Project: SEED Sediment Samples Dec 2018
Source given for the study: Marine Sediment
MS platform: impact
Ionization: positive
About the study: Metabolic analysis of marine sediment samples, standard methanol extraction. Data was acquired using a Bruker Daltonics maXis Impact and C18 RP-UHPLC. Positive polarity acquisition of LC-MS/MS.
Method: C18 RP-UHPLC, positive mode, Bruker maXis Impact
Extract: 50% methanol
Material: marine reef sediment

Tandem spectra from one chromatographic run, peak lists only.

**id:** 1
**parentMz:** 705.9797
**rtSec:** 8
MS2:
644.012 100 / 645.021 19 / 705.982 19 / 602.021 10 / 582.018 5

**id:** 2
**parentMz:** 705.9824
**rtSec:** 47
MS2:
644.009 100 / 705.986 22 / 602.027 17 / 645.013 15 / 685.969 8

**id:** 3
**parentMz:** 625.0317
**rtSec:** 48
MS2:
622.028 100 / 623.031 19 / 540.006 13 / 477.989 4 / 558.017 4 / 475.995 3 /
393.970 2 / 455.988 2 / 415.972 2 / 541.009 1 / 413.977 1 / 331.953 1

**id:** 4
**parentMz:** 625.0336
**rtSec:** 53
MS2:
622.029 100 / 623.031 18 / 540.006 11 / 477.989 4 / 558.018 4 / 393.972 2 /
475.993 2 / 455.988 2 / 541.010 2 / 415.971 2 / 331.955 1 / 413.977 1 /
351.960 1

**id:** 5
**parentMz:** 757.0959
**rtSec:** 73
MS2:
644.010 100 / 645.012 16 / 136.074 15 / 140.069 4 / 137.075 2

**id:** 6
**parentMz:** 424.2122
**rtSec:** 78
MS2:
216.054 100 / 198.043 85 / 234.065 42 / 311.128 37 / 329.139 14 / 217.057 9 /
265.124 9 / 283.133 9 / 312.131 8 / 199.047 8 / 301.144 7 / 188.059 7 /
170.050 6 / 152.038 4 / 84.960 4 / 235.066 3 / 206.070 3 / 330.142 3 /
266.124 1 / 200.045 1 / 236.071 1 / 284.131 1 / 102.970 1 / 218.054 1 /
302.145 1 / 313.136 1

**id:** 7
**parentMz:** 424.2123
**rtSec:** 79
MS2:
216.054 100 / 198.044 94 / 234.064 43 / 311.128 42 / 329.137 13 / 265.124 8 /
283.132 8 / 217.058 8 / 301.142 7 / 199.047 6 / 170.048 5 / 235.069 5 /
312.132 4 / 188.059 4 / 84.961 4 / 152.040 3 / 206.070 3 / 330.140 3 /
218.055 2 / 200.045 2 / 266.123 2 / 284.136 2 / 302.145 2

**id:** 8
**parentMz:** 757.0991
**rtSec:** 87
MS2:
644.010 100 / 645.010 21 / 136.073 14 / 137.078 4 / 646.021 3

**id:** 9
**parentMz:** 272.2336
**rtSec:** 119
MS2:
100.113 100 / 227.175 62 / 209.164 35 / 228.178 8 / 101.117 7 / 210.165 4 /
83.087 4 / 139.085 2 / 127.084 2

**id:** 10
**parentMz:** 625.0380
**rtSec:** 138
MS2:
622.029 100 / 623.032 18 / 540.006 12 / 477.990 4 / 558.017 3 / 393.972 2 /
475.994 2 / 455.987 2 / 541.011 2 / 415.973 1 / 413.976 1 / 331.955 1

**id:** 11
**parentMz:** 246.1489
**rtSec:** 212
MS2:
237.143 100 / 228.139 66 / 246.148 50 / 219.133 15 / 201.126 10 / 183.110 9 /
215.135 9 / 166.017 8 / 210.131 8 / 224.140 8 / 192.117 8 / 148.007 7 /
183.043 7 / 174.103 7 / 184.028 5 / 165.033 5 / 109.077 5 / 196.105 4 /
151.075 4 / 238.145 4 / 169.092 3 / 193.121 3 / 202.104 3 / 187.101 3 /
223.128 3 / 206.128 3 / 184.117 3 / 157.074 2 / 178.094 2 / 214.123 2 /
142.071 2 / 202.039 2 / 229.137 2

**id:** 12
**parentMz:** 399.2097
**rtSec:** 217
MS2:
399.207 100 / 374.187 57 / 397.202 51 / 396.689 46 / 393.206 43

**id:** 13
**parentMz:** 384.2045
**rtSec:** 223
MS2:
384.204 100 / 89.060 12 / 133.086 11 / 334.109 10 / 145.017 7 / 277.101 7 /
381.699 7 / 177.111 7

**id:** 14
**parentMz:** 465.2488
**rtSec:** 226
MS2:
465.249 100 / 462.242 13 / 463.327 10 / 462.744 10 / 437.234 7 / 89.061 7 /
349.181 6 / 393.210 6 / 405.211 4 / 305.157 4 / 317.155 3 / 133.090 3 /
361.185 3 / 450.235 3 / 449.234 3

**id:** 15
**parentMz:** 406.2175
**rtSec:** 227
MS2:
406.216 100 / 133.085 12 / 233.069 7 / 177.109 6 / 403.206 5 / 89.059 4

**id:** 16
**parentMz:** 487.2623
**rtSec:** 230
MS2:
487.262 100 / 484.759 12 / 484.251 9 / 393.209 8 / 485.258 8 / 265.078 6 /
449.240 5 / 277.095 5 / 378.713 5

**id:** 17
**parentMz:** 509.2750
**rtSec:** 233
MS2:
509.276 100 / 251.086 5 / 177.113 5 / 506.264 5 / 506.765 5 / 132.986 4 /
493.254 4

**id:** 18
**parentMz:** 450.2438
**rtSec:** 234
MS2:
450.244 100 / 447.236 12 / 177.112 6 / 133.086 5

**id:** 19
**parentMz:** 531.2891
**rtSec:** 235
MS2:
531.288 100 / 528.280 13 / 528.781 7 / 133.085 5 / 89.060 5 / 177.114 5 /
493.261 5 / 349.189 4 / 437.237 3 / 449.249 3 / 361.180 3 / 305.159 3 /
438.248 2 / 481.264 2 / 525.288 2

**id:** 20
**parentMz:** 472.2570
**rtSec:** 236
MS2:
472.256 100 / 89.062 4 / 177.113 4

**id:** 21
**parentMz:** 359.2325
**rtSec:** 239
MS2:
359.233 100 / 350.227 51 / 350.729 24 / 341.222 16 / 332.717 15 / 332.215 12 /
341.727 11 / 351.229 11 / 237.147 10 / 304.213 6 / 229.146 5

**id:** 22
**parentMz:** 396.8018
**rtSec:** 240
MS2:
114.091 100 / 209.166 38 / 228.159 15 / 227.177 14 / 226.192 10 / 113.109 9 /
96.080 9 / 265.078 7 / 323.248 7 / 339.276 7 / 340.261 5 / 171.101 5 /
322.251 5 / 115.094 5 / 210.163 5 / 229.159 3 / 134.977 3 / 97.065 3 /
208.185 3 / 196.902 3

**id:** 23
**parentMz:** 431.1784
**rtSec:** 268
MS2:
431.178 100 / 124.937 15 / 287.063 14 / 185.115 5 / 288.067 1 / 375.118 1

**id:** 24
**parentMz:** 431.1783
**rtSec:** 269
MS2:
431.178 100 / 124.938 11 / 287.064 10 / 185.114 6 / 288.071 1 / 142.948 1 /
415.223 1

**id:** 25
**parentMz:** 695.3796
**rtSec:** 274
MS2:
695.383 100 / 693.357 2

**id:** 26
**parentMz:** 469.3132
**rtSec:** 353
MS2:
469.313 100 / 259.115 56 / 171.062 7 / 261.130 6 / 260.118 5 / 173.077 3 /
365.267 2 / 319.225 1 / 321.238 1 / 127.036 1 / 363.254 1 / 129.053 1 /
262.133 1

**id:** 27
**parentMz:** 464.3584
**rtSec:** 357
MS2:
259.116 100 / 215.089 28 / 135.118 17 / 261.128 11 / 97.066 6 / 343.129 5 /
171.063 5

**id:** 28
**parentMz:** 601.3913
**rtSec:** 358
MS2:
601.391 100 / 259.116 11 / 303.143 7 / 391.195 6 / 215.090 3 / 260.119 2 /
217.102 2 / 194.943 1 / 261.135 1 / 392.199 1 / 158.963 1

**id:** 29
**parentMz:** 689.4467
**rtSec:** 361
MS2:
689.447 100 / 687.432 22 / 303.138 8 / 347.168 5

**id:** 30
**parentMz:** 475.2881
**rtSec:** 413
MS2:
475.287 100 / 227.200 12 / 473.346 6 / 228.203 3 / 257.151 2

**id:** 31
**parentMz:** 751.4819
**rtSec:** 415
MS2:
751.482 100

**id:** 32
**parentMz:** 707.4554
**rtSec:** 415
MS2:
707.456 100

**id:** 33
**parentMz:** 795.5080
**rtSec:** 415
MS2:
795.508 100 / 663.429 1

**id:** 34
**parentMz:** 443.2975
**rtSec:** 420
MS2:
443.298 100 / 385.182 12

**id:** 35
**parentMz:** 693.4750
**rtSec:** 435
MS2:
693.476 100 / 226.950 3 / 216.924 2 / 218.917 1

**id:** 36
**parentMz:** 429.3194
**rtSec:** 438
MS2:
429.319 100 / 311.296 14 / 312.298 3 / 158.963 1

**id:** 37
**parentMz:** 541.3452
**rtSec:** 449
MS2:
541.345 100 / 200.950 10 / 538.837 3

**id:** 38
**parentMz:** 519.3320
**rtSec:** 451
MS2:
519.332 100 / 128.954 3 / 517.377 3

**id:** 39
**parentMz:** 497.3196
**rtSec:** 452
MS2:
497.320 100 / 158.966 3 / 226.952 3 / 90.976 3 / 128.957 1

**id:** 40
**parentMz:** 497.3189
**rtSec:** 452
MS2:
497.318 100 / 158.964 9 / 226.951 6 / 90.977 4
